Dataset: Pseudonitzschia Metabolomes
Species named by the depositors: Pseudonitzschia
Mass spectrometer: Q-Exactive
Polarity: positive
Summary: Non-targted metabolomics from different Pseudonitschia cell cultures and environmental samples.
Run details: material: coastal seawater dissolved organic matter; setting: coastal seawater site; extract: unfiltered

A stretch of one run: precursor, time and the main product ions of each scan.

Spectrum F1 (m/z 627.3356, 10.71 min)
"mz","INTENSITY"
"86.0966","10.3"
"104.1070","3.8"
"124.9999","5.1"
"184.0737","100.0"
"185.0772","20.7"
"373.1104","2.2"
"595.3812","7.5"
"627.3364","93.4"

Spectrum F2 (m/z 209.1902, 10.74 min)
"mz","INTENSITY"
"79.0545","1.9"
"81.0702","4.6"
"83.0495","2.5"
"83.0858","3.3"
"85.1014","1.8"
"93.0701","6.1"
"95.0857","6.2"
"97.0650","10.5"
"97.1013","1.6"
"107.0857","4.5"
"109.1013","2.8"
"111.0807","15.6"
"113.0964","1.6"
"117.9597","1.0"
"121.1014","2.6"
"125.0964","2.3"
"135.1171","2.5"
"139.1122","0.9"
"149.1327","1.0"
"153.1277","3.4"
"191.1797","1.0"
"209.1904","100.0"

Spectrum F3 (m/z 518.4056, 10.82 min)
"mz","INTENSITY"
"86.0966","3.9"
"104.1071","100.0"
"132.1021","19.8"
"518.4075","89.6"

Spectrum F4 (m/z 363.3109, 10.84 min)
"mz","INTENSITY"
"83.0858","6.6"
"85.1014","61.3"
"87.0443","8.1"
"87.0807","10.8"
"89.0599","100.0"
"97.1014","3.0"
"99.1170","5.3"
"103.0755","14.3"
"107.0707","2.2"
"131.1069","11.5"
"141.1641","5.0"
"147.1020","3.8"
"185.1902","3.5"
"229.2167","6.5"
"243.2321","5.0"
"287.2581","4.4"

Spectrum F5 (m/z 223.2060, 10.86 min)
"mz","INTENSITY"
"79.0544","1.1"
"81.0700","2.0"
"83.0493","2.4"
"83.0856","3.9"
"85.1012","1.3"
"93.0699","2.4"
"95.0855","2.8"
"97.0648","5.0"
"97.1012","1.2"
"107.0855","4.6"
"109.1012","2.0"
"111.0804","3.7"
"121.1012","1.9"
"123.1168","0.7"
"125.0961","21.2"
"135.1167","1.6"
"139.1117","0.7"
"149.1326","0.7"
"153.1274","11.1"
"167.1431","1.1"
"205.1950","0.6"
"223.2058","100.0"

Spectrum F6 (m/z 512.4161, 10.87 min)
"mz","INTENSITY"
"85.1014","18.6"
"87.0442","3.7"
"89.0599","100.0"
"97.1014","4.3"
"99.1170","2.7"
"107.0704","2.9"
"111.1170","3.4"
"117.0912","7.1"
"133.0861","54.0"
"177.1125","17.1"
"213.2215","2.1"
"221.1389","2.4"
"239.1495","2.2"
"257.2477","6.9"
"283.1752","2.3"
"301.2737","4.0"
"327.2017","7.3"
"447.3477","4.2"
"495.3900","11.5"

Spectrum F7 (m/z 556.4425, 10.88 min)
"mz","INTENSITY"
"85.1015","15.8"
"87.0444","7.1"
"89.0599","100.0"
"97.1014","3.1"
"99.1169","2.5"
"117.0911","7.7"
"131.0706","8.4"
"133.0862","57.8"
"161.0970","2.3"
"177.1124","20.0"
"221.1386","2.3"
"257.2473","9.9"
"301.2739","2.5"
"371.2281","6.0"
"447.3491","2.1"
"520.5838","5.6"
"539.4171","9.6"

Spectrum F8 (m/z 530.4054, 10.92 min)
"mz","INTENSITY"
"87.0443","99.7"
"89.0599","58.1"
"101.0599","18.3"
"117.0548","15.6"
"119.0493","16.2"
"121.0650","47.4"
"133.0861","89.9"
"135.0806","16.8"
"147.0807","21.4"
"149.0964","12.5"
"161.0964","53.3"
"163.1120","25.3"
"181.1226","84.8"
"205.1228","16.1"
"233.1904","100.0"
"249.1488","73.5"
"267.1592","30.5"
"277.2163","49.3"
"321.2427","22.0"
"447.3477","15.0"
"513.3792","15.8"
"530.4061","40.5"

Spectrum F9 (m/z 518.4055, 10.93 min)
"mz","INTENSITY"
"86.0966","3.3"
"95.0856","3.2"
"104.1072","96.2"
"123.0805","9.9"
"132.1021","20.1"
"433.3315","3.1"
"518.4064","100.0"

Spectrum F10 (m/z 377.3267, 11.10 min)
"mz","INTENSITY"
"83.0857","4.1"
"85.1014","63.7"
"87.0443","8.0"
"87.0806","10.9"
"89.0599","100.0"
"97.1014","7.4"
"99.1171","6.4"
"103.0756","12.9"
"107.0704","4.5"
"111.1172","6.0"
"113.1327","3.0"
"117.0911","3.7"
"131.1070","8.4"
"133.0862","10.3"
"147.1017","4.3"
"169.1957","3.2"
"257.2481","4.8"
"271.2632","3.4"
"315.2899","2.3"
"377.3235","2.5"

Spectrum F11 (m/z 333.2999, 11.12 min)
"mz","INTENSITY"
"83.0857","4.7"
"85.1014","100.0"
"87.0807","11.3"
"89.0599","21.4"
"97.1014","5.9"
"99.1170","7.1"
"103.0755","14.1"
"107.0706","3.6"
"111.1169","4.0"
"113.1325","3.2"
"117.0912","5.1"
"151.0967","2.2"
"169.1955","2.2"

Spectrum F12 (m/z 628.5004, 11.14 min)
"mz","INTENSITY"
"83.0859","3.2"
"85.1014","57.5"
"87.0443","9.6"
"87.0809","3.7"
"89.0599","100.0"
"97.1015","15.1"
"99.1169","10.1"
"107.0706","2.7"
"111.1170","10.8"
"113.1325","6.3"
"117.0914","20.9"
"131.1070","8.4"
"133.0862","23.3"
"161.1180","3.3"
"169.1954","8.7"
"175.1331","3.1"
"177.1128","9.5"
"213.2220","9.6"
"257.2477","20.1"
"301.2734","21.2"
"447.3455","12.3"
"628.5087","7.6"
